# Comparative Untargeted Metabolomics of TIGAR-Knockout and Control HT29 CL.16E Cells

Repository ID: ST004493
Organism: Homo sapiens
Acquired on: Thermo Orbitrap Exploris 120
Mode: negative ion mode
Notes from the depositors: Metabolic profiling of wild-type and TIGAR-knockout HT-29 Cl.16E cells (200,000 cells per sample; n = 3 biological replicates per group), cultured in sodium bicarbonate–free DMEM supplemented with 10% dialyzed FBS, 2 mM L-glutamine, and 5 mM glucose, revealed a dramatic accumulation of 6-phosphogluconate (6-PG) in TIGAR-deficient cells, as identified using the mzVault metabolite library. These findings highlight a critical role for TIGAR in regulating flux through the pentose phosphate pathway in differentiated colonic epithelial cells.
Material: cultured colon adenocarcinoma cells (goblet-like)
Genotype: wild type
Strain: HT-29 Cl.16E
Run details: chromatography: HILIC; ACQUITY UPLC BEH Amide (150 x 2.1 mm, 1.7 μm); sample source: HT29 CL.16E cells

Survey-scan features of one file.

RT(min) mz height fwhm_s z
0.96 299.026 5.2e5 31 -
0.96 279.969 4.8e5 4 -
0.96 165.056 4.8e5 3 -
0.96 230.004 4.8e5 5 -
0.96 225.186 1.6e6 2 1
0.96 112.961 1.3e6 33 -
0.96 121.030 1.1e6 3 -
0.96 478.257 9.4e5 2 -
0.96 163.076 8.5e5 3 -
0.96 229.108 5.4e5 2 -
0.97 139.938 8.8e5 40 -
0.97 443.247 9.1e5 2 1
0.97 385.253 8.2e5 2 1
0.97 299.202 6.5e5 2 -
0.98 80.965 1.2e6 4 -
0.98 468.288 1.1e6 2 1
0.98 553.249 7.6e5 2 1
0.98 284.223 7.5e5 2 -
0.98 213.186 3.4e6 2 1
0.98 158.912 1.2e6 17 -
0.98 205.160 2.4e6 2 1
0.98 228.007 1.6e6 7 -
1.00 80.965 1.8e6 3 -
1.00 343.170 1.2e6 2 1
1.00 157.051 7.9e5 5 -
1.00 381.191 7.9e5 2 -
1.00 116.929 2.4e6 9 -
1.00 220.029 1.2e6 2 -
1.00 166.051 6.5e5 2 -
1.00 488.320 4.8e5 2 -
1.00 119.050 4.8e5 2 -
1.01 169.123 2.5e6 2 1
1.01 129.019 8.1e5 7 -
1.01 319.016 6.0e5 2 -
1.01 157.123 3.7e6 1 1
1.01 80.974 1.6e6 1 -
1.01 555.273 1.4e6 2 1
1.01 277.096 1.1e6 2 -
1.01 541.190 8.4e5 2 -
1.01 437.240 6.0e5 1 -
